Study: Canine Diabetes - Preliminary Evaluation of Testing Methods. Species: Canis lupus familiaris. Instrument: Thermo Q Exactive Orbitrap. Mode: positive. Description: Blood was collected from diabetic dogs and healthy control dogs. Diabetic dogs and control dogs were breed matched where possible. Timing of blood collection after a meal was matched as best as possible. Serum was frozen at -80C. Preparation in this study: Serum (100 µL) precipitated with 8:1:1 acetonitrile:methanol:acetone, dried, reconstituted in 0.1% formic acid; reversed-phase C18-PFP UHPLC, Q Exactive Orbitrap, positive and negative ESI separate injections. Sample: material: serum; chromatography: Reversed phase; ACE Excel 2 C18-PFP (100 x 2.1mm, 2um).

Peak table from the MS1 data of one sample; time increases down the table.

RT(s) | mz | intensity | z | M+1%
631 | 70.0125 | 7.0e5 | - | -
631 | 90.5067 | 5.2e5 | - | -
631 | 356.2421 | 3.2e5 | 1 | 23
632 | 124.5434 | 2.1e5 | - | -
632 | 82.0221 | 5.5e5 | - | -
632 | 226.1795 | 9.6e5 | 1 | 16
632 | 266.1719 | 5.8e5 | 1 | 15
632 | 182.5986 | 2.0e5 | 2 | 32
633 | 84.0637 | 3.3e5 | - | -
633 | 172.0752 | 2.4e5 | 1 | 21
633 | 91.5044 | 2.2e5 | - | -
633 | 79.0178 | 2.0e5 | - | -
633 | 130.0649 | 1.0e6 | 1 | 11
633 | 102.0062 | 2.8e5 | - | -
633 | 83.5168 | 2.0e5 | - | -
633 | 82.5371 | 2.8e5 | - | -
634 | 188.0702 | 7.0e5 | 1 | 7
634 | 82.0221 | 5.1e5 | - | -
635 | 83.5168 | 2.0e5 | - | -
635 | 90.5067 | 5.2e5 | - | -
635 | 387.2729 | 3.7e5 | 1 | 23
635 | 427.2656 | 1.3e6 | 1 | 23
635 | 405.2836 | 3.7e5 | 1 | 22
635 | 242.6321 | 3.5e5 | 2 | 26
635 | 422.3101 | 2.2e5 | 1 | 28
635 | 92.5223 | 3.3e5 | - | -
636 | 90.5067 | 5.2e5 | - | -
636 | 323.1455 | 1.8e5 | - | -
636 | 83.5168 | 1.7e5 | - | -
636 | 82.0221 | 5.6e5 | - | -
637 | 227.1635 | 1.2e6 | 1 | 14
637 | 89.5066 | 1.1e6 | - | -
637 | 82.5371 | 3.1e5 | - | -
637 | 229.1428 | 2.0e5 | - | -
637 | 209.1530 | 2.0e5 | 1 | 13
637 | 82.0221 | 5.0e5 | - | -
638 | 99.0138 | 1.8e5 | - | -
638 | 102.0062 | 2.8e5 | - | -
638 | 95.0438 | 2.7e5 | - | -
639 | 91.5044 | 2.2e5 | - | -
639 | 83.5168 | 1.9e5 | - | -
639 | 155.1427 | 1.7e5 | - | -
639 | 79.0177 | 1.9e5 | - | -
640 | 517.3296 | 6.4e5 | 1 | 30
640 | 522.2850 | 3.3e5 | 1 | 35
640 | 482.2925 | 1.0e6 | 1 | 30
640 | 89.5066 | 1.0e6 | - | -
640 | 538.2499 | 3.2e5 | - | -
640 | 237.0863 | 5.4e5 | 1 | 15
640 | 199.1799 | 2.6e5 | 1 | 11
640 | 500.3030 | 6.2e5 | 1 | 33
640 | 527.2863 | 2.7e5 | 2 | 60
641 | 520.2785 | 2.2e5 | 2 | 66
641 | 214.1795 | 2.1e5 | - | -
641 | 89.5066 | 9.4e5 | - | -
641 | 277.1427 | 1.1e6 | 1 | 17
641 | 295.1529 | 2.4e5 | 1 | 24
642 | 210.1847 | 3.8e5 | 1 | 15
642 | 208.0797 | 2.6e5 | 2 | 23
642 | 236.1615 | 2.0e5 | - | -
642 | 82.5371 | 3.0e5 | - | -
643 | 90.5067 | 6.1e5 | - | -
643 | 218.1534 | 1.2e6 | 1 | 15
643 | 102.0068 | 2.9e5 | - | -
643 | 91.5044 | 2.6e5 | - | -
643 | 558.4201 | 2.1e5 | 1 | 33
643 | 312.2159 | 1.7e5 | 1 | 20
644 | 79.0178 | 2.0e5 | - | -
645 | 82.0220 | 5.3e5 | - | -
645 | 95.0438 | 2.6e5 | - | -
645 | 89.0081 | 1.8e5 | - | -
645 | 83.5168 | 1.8e5 | - | -
645 | 82.5371 | 2.8e5 | - | -
645 | 353.2314 | 3.7e5 | 1 | 19
645 | 335.2206 | 3.2e5 | 1 | 24
646 | 89.5066 | 1.0e6 | - | -
646 | 82.0220 | 5.0e5 | - | -
647 | 83.5168 | 1.8e5 | - | -
647 | 89.5066 | 9.6e5 | - | -
647 | 79.0178 | 1.8e5 | - | -
648 | 502.3046 | 2.6e5 | 1 | 25
648 | 522.2850 | 4.1e5 | 1 | 30
649 | 538.2498 | 3.2e5 | 1 | 37
649 | 464.2817 | 4.0e5 | 1 | 30
649 | 483.2954 | 1.7e5 | - | -
649 | 517.3297 | 2.7e5 | 1 | 37
649 | 89.5066 | 9.4e5 | - | -
649 | 90.5067 | 6.4e5 | - | -
649 | 89.0080 | 1.7e5 | - | -
649 | 482.2926 | 5.6e5 | - | -
650 | 83.5168 | 1.9e5 | - | -
650 | 79.0177 | 1.8e5 | - | -
651 | 89.5066 | 9.0e5 | - | -
651 | 90.5067 | 6.9e5 | - | -
651 | 246.2420 | 1.3e6 | 1 | 16
651 | 225.9985 | 2.0e5 | - | -
652 | 187.1258 | 5.3e5 | 1 | 9
652 | 82.0220 | 4.8e5 | - | -
652 | 91.5044 | 2.7e5 | - | -
652 | 102.0071 | 2.6e5 | - | -
652 | 135.5597 | 1.3e6 | - | -
652 | 147.5694 | 2.9e5 | - | -
652 | 82.5371 | 2.7e5 | - | -
652 | 352.1534 | 2.0e5 | - | -
652 | 158.0808 | 1.1e6 | 1 | 8
652 | 169.0624 | 1.0e6 | 2 | 15
652 | 112.0755 | 5.0e5 | 1 | 10
652 | 84.0637 | 4.0e5 | - | -
652 | 86.0963 | 3.1e5 | - | -
652 | 199.1072 | 2.5e5 | 1 | 12
652 | 148.5492 | 4.8e5 | - | -
652 | 127.0563 | 2.2e5 | - | -
652 | 215.5778 | 1.8e5 | 2 | 18
653 | 467.0938 | 1.8e5 | 1 | 28
653 | 82.0221 | 4.5e5 | - | -
654 | 89.0081 | 1.7e5 | - | -
654 | 83.5168 | 1.8e5 | - | -
654 | 90.5067 | 6.9e5 | - | -
654 | 91.5044 | 2.7e5 | - | -
654 | 89.5066 | 9.3e5 | - | -
654 | 261.1090 | 2.9e5 | 1 | 17
654 | 82.5371 | 2.6e5 | - | -
655 | 174.5592 | 1.0e6 | 2 | 19
655 | 195.0724 | 6.5e5 | 2 | 20
655 | 291.1195 | 3.7e5 | 1 | 18
655 | 251.1270 | 2.1e5 | 1 | 19
655 | 95.0438 | 2.5e5 | - | -
657 | 226.1269 | 1.3e6 | 2 | 27
657 | 353.2289 | 1.0e6 | 1 | 21
657 | 205.6137 | 7.0e5 | 2 | 27
657 | 313.2364 | 6.3e5 | 1 | 20
657 | 512.3337 | 4.4e5 | 1 | 23
657 | 348.2735 | 2.5e5 | 1 | 20
657 | 89.0081 | 2.0e5 | - | -
657 | 235.1134 | 1.8e5 | 2 | 25
658 | 89.5066 | 8.6e5 | - | -
658 | 90.5067 | 7.0e5 | - | -
659 | 82.5371 | 2.5e5 | - | -
659 | 366.2841 | 1.8e5 | 1 | 27
659 | 89.0081 | 2.0e5 | - | -
659 | 89.5066 | 9.0e5 | - | -
659 | 104.1067 | 2.5e5 | - | -
660 | 70.0125 | 6.4e5 | - | -
660 | 327.1404 | 2.2e5 | 1 | 16
660 | 102.0066 | 2.7e5 | - | -
661 | 92.5223 | 2.8e5 | - | -
662 | 83.5168 | 1.8e5 | - | -
662 | 261.1090 | 5.7e5 | 1 | 16
662 | 82.5371 | 2.6e5 | - | -
662 | 95.0438 | 2.6e5 | - | -
663 | 348.2734 | 3.6e5 | - | -
663 | 222.1189 | 2.6e5 | 2 | 26
664 | 353.2288 | 1.4e6 | 1 | 21
664 | 226.1269 | 1.3e6 | 2 | 25
664 | 427.2656 | 1.1e6 | 1 | 25
664 | 313.2364 | 8.3e5 | 1 | 19
664 | 295.2259 | 5.9e5 | 1 | 19
664 | 185.1164 | 1.8e5 | - | -
664 | 192.1378 | 1.0e6 | 1 | 14
664 | 205.6138 | 8.7e5 | 2 | 21
664 | 327.1405 | 3.2e5 | 1 | 17
664 | 82.0220 | 4.4e5 | - | -
664 | 84.0637 | 3.4e5 | - | -
665 | 405.2835 | 6.3e5 | - | -
665 | 195.1739 | 2.7e5 | 1 | 13
665 | 82.0221 | 4.5e5 | - | -
665 | 83.5168 | 1.7e5 | - | -
666 | 616.4623 | 1.9e5 | 1 | 39
666 | 89.5066 | 8.5e5 | - | -
667 | 90.5067 | 8.0e5 | - | -
667 | 89.0081 | 1.9e5 | - | -
667 | 167.0699 | 1.9e5 | - | -
668 | 89.5066 | 8.8e5 | - | -
668 | 253.0811 | 3.7e5 | 1 | 11
668 | 88.0756 | 2.3e5 | - | -
668 | 89.0080 | 2.2e5 | - | -
668 | 209.0915 | 2.0e5 | - | -
669 | 83.5168 | 2.0e5 | - | -
669 | 89.5066 | 1.0e6 | - | -
669 | 123.0488 | 8.6e5 | - | -
669 | 91.5044 | 3.7e5 | - | -
669 | 181.0402 | 2.8e5 | 2 | 24
669 | 157.1220 | 2.1e5 | - | -
670 | 188.0701 | 2.9e5 | 1 | 11
670 | 92.5223 | 2.5e5 | - | -
670 | 82.5371 | 2.4e5 | - | -
670 | 89.0081 | 2.3e5 | - | -
670 | 196.0963 | 2.8e5 | 1 | 10
670 | 134.0445 | 4.6e5 | 1 | 7
671 | 89.5066 | 9.3e5 | - | -
671 | 90.5067 | 9.3e5 | - | -
671 | 91.5044 | 3.7e5 | - | -
671 | 456.3523 | 1.8e5 | 1 | 31
671 | 88.0756 | 2.5e5 | - | -
672 | 82.0221 | 4.8e5 | - | -
672 | 102.0065 | 2.6e5 | - | -
672 | 155.1063 | 2.2e5 | - | -
673 | 159.0914 | 5.8e5 | 1 | 10
673 | 92.5223 | 2.8e5 | - | -
673 | 412.3257 | 1.9e5 | - | -
673 | 82.5371 | 2.7e5 | - | -
673 | 89.0080 | 2.1e5 | - | -
674 | 89.0080 | 2.2e5 | - | -
675 | 83.5168 | 1.9e5 | - | -
675 | 82.0221 | 4.5e5 | - | -
675 | 91.5044 | 4.0e5 | - | -
675 | 197.1531 | 1.8e5 | 1 | 15
676 | 215.1636 | 3.6e5 | 1 | 15
677 | 89.0080 | 2.2e5 | - | -
677 | 83.5168 | 1.7e5 | - | -
677 | 92.5223 | 2.5e5 | - | -
677 | 90.5067 | 9.8e5 | - | -
677 | 134.0445 | 4.3e5 | - | -
677 | 91.5044 | 4.1e5 | - | -
678 | 102.0064 | 2.5e5 | - | -
678 | 82.0221 | 4.0e5 | - | -
678 | 268.1875 | 4.2e5 | - | -
679 | 74.0600 | 9.1e5 | - | -
679 | 251.1804 | 1.1e6 | - | -
679 | 266.1508 | 2.1e5 | - | -
679 | 166.0972 | 2.0e5 | - | -
679 | 79.0178 | 1.9e5 | - | -
680 | 174.6012 | 3.4e5 | - | -
680 | 211.1687 | 2.4e5 | - | -
680 | 95.0438 | 2.6e5 | - | -
680 | 82.0220 | 4.3e5 | - | -
680 | 102.0065 | 2.4e5 | - | -
681 | 89.5066 | 9.1e5 | - | -
681 | 70.0124 | 5.5e5 | - | -
681 | 90.5067 | 1.1e6 | - | -
681 | 225.1954 | 3.1e5 | 1 | 15
682 | 82.5371 | 2.5e5 | - | -
682 | 70.0124 | 5.3e5 | - | -
683 | 91.5044 | 4.2e5 | - | -
683 | 331.2469 | 2.2e5 | 1 | 20
683 | 90.5067 | 1.1e6 | - | -
683 | 92.5223 | 2.6e5 | - | -
683 | 89.5066 | 8.5e5 | - | -
683 | 229.1218 | 2.4e5 | 1 | 18
684 | 89.0081 | 2.5e5 | - | -
684 | 181.1219 | 1.9e5 | - | -
684 | 273.2528 | 3.0e5 | 1 | 19
684 | 151.0349 | 2.3e5 | - | -
684 | 386.1377 | 2.1e5 | 1 | 25
684 | 704.4358 | 1.9e5 | 1 | 41
684 | 149.0232 | 1.8e5 | - | -
685 | 164.0599 | 7.2e5 | 2 | 15
685 | 186.0545 | 5.4e5 | 2 | 14
685 | 229.0490 | 4.1e5 | 2 | 28
685 | 151.5326 | 3.1e5 | 2 | 16
685 | 152.5328 | 2.7e5 | 2 | 20
685 | 172.0455 | 2.3e5 | 2 | 23
685 | 145.5300 | 2.2e5 | - | -
685 | 89.0080 | 2.1e5 | - | -
685 | 167.0832 | 2.0e5 | - | -
685 | 310.1014 | 2.0e5 | - | -
685 | 144.5632 | 1.9e5 | - | -
685 | 143.5465 | 1.3e6 | - | -
685 | 173.0460 | 3.9e5 | 2 | 23
685 | 376.2010 | 2.5e5 | 1 | 24
685 | 249.5620 | 2.4e5 | 2 | 27
685 | 257.0800 | 1.9e5 | - | -
685 | 131.0490 | 1.8e5 | - | -
685 | 154.0334 | 5.4e5 | - | -
685 | 207.0539 | 2.3e5 | - | -
685 | 103.0539 | 2.3e5 | - | -
685 | 149.0593 | 2.3e5 | - | -
685 | 144.0483 | 2.1e5 | - | -
685 | 102.0071 | 1.8e5 | - | -
685 | 345.1108 | 1.8e5 | 1 | 21
685 | 146.0596 | 2.0e5 | - | -
686 | 90.5067 | 1.0e6 | - | -
686 | 301.0743 | 4.6e5 | 1 | 25
686 | 248.5543 | 1.8e5 | - | -
686 | 327.1304 | 7.0e5 | 1 | 16
686 | 171.1374 | 2.0e5 | 1 | 9
687 | 130.0648 | 6.9e5 | 1 | 11
687 | 328.0593 | 2.6e5 | - | -
687 | 164.5336 | 1.4e6 | 2 | 15
687 | 163.0519 | 8.0e5 | 2 | 18
687 | 159.0913 | 7.6e5 | 1 | 12
687 | 231.0758 | 4.5e5 | 1 | 12
687 | 89.0081 | 2.2e5 | - | -
687 | 172.0382 | 4.0e5 | 2 | 19
687 | 171.0379 | 2.8e5 | 2 | 19
688 | 89.0080 | 2.2e5 | - | -
688 | 424.3257 | 2.8e5 | - | -
689 | 172.1691 | 2.1e5 | - | -
689 | 82.0221 | 4.5e5 | - | -
689 | 558.4208 | 2.2e5 | 1 | 34
690 | 89.5066 | 8.7e5 | - | -
690 | 449.3262 | 2.0e5 | - | -
691 | 92.5223 | 2.5e5 | - | -
691 | 165.0906 | 1.1e6 | - | -
691 | 200.0827 | 6.7e5 | 2 | 22
691 | 82.0221 | 4.5e5 | - | -
691 | 427.3130 | 2.3e5 | - | -
691 | 70.0124 | 5.0e5 | - | -
691 | 151.0750 | 3.0e5 | - | -
692 | 89.0081 | 2.4e5 | - | -
692 | 92.5223 | 2.4e5 | - | -
693 | 70.0125 | 5.1e5 | - | -
693 | 169.1583 | 3.3e5 | 1 | 12
694 | 73.0646 | 1.9e5 | - | -
694 | 82.0221 | 4.1e5 | - | -
695 | 90.5067 | 1.3e6 | - | -
695 | 89.5066 | 9.6e5 | - | -
695 | 73.0647 | 1.0e6 | 1 | 5
695 | 405.3003 | 2.1e5 | - | -
696 | 145.1220 | 1.4e6 | 1 | 8
696 | 718.4514 | 8.2e5 | 1 | 43
696 | 311.2184 | 3.6e5 | 1 | 18
696 | 184.6086 | 2.1e5 | - | -
696 | 514.3943 | 2.5e5 | - | -
696 | 89.0081 | 2.5e5 | - | -
697 | 169.1219 | 1.8e5 | - | -
698 | 295.2259 | 8.5e5 | 1 | 22
698 | 354.2324 | 2.4e5 | - | -
698 | 348.2734 | 2.1e5 | 1 | 21
699 | 140.0679 | 1.3e6 | 1 | 6
699 | 353.2289 | 1.1e6 | - | -
699 | 205.6138 | 1.1e6 | 2 | 23
699 | 313.2364 | 7.3e5 | - | -
699 | 522.3739 | 2.6e5 | 2 | 53
699 | 89.0081 | 2.7e5 | - | -
699 | 353.1561 | 2.6e5 | 1 | 20
699 | 226.1269 | 2.6e5 | 2 | 30
700 | 225.1479 | 1.8e5 | - | -
700 | 348.2008 | 4.6e5 | 1 | 20
701 | 89.5066 | 8.3e5 | - | -
701 | 470.3676 | 2.8e5 | 1 | 27
701 | 82.0221 | 4.0e5 | - | -
701 | 102.0071 | 2.2e5 | - | -
701 | 89.0081 | 2.4e5 | - | -
702 | 89.5066 | 9.3e5 | - | -
702 | 500.3603 | 3.0e5 | 2 | 59
702 | 704.5153 | 2.0e5 | - | -
703 | 89.0080 | 2.6e5 | - | -
703 | 70.0125 | 4.7e5 | - | -
703 | 92.5223 | 2.1e5 | - | -
704 | 89.5066 | 9.3e5 | - | -
704 | 478.8490 | 2.1e5 | - | -
704 | 91.5044 | 5.8e5 | - | -
704 | 89.0081 | 3.0e5 | - | -
705 | 660.4885 | 2.4e5 | - | -
705 | 89.5066 | 9.7e5 | - | -
707 | 478.3474 | 3.8e5 | - | -
707 | 595.4206 | 2.1e5 | 1 | 26
708 | 304.1747 | 1.2e6 | 1 | 15
708 | 113.0594 | 9.1e5 | 1 | 5
708 | 287.1483 | 2.1e5 | 1 | 19
708 | 89.0081 | 2.8e5 | - | -
709 | 456.3341 | 4.2e5 | 2 | 49
709 | 82.0220 | 3.2e5 | - | -
709 | 426.3414 | 2.1e5 | - | -
709 | 447.8208 | 1.7e5 | - | -
709 | 89.5066 | 9.5e5 | - | -
709 | 70.0125 | 4.4e5 | - | -
709 | 82.0220 | 3.7e5 | - | -
709 | 89.0081 | 3.4e5 | - | -
711 | 434.3210 | 4.4e5 | 2 | 50
711 | 616.4622 | 2.7e5 | 1 | 27
711 | 573.4065 | 2.6e5 | 2 | 67
711 | 425.8076 | 1.9e5 | 2 | 43
711 | 551.3942 | 3.0e5 | - | -
711 | 89.5066 | 9.3e5 | - | -
712 | 551.8961 | 1.8e5 | - | -
713 | 188.0614 | 1.8e5 | 2 | 17
713 | 214.0890 | 2.6e5 | 1 | 13
714 | 482.3680 | 3.7e5 | - | -
714 | 209.1168 | 3.2e5 | 1 | 12
715 | 89.0081 | 2.7e5 | - | -
715 | 171.1376 | 1.8e5 | - | -
715 | 412.3077 | 3.5e5 | 2 | 46
715 | 282.2056 | 2.0e5 | 1 | 16
716 | 529.3813 | 4.1e5 | 2 | 57
716 | 89.0081 | 2.8e5 | - | -
716 | 572.4361 | 2.8e5 | - | -
716 | 646.4542 | 1.7e5 | 1 | 35
716 | 102.0065 | 2.2e5 | - | -
717 | 89.5066 | 1.0e6 | - | -
717 | 520.8682 | 1.7e5 | - | -
717 | 169.1583 | 1.9e5 | - | -
718 | 181.1219 | 5.6e5 | 1 | 13
718 | 163.1114 | 1.8e5 | - | -
719 | 762.5561 | 2.3e5 | 1 | 39
719 | 498.8547 | 1.8e5 | 1 | 23
719 | 507.3683 | 5.1e5 | 2 | 50
719 | 624.4417 | 2.3e5 | - | -
719 | 89.0081 | 2.9e5 | - | -
720 | 89.5066 | 9.4e5 | - | -
720 | 70.0125 | 3.7e5 | - | -
721 | 70.0125 | 4.0e5 | - | -
721 | 89.0081 | 3.0e5 | - | -
721 | 602.4282 | 2.9e5 | 2 | 64
721 | 485.3551 | 5.6e5 | 2 | 54
723 | 89.5066 | 9.1e5 | - | -
723 | 82.0221 | 3.5e5 | - | -
723 | 528.4097 | 2.8e5 | 1 | 27
723 | 296.2552 | 2.2e5 | 1 | 16
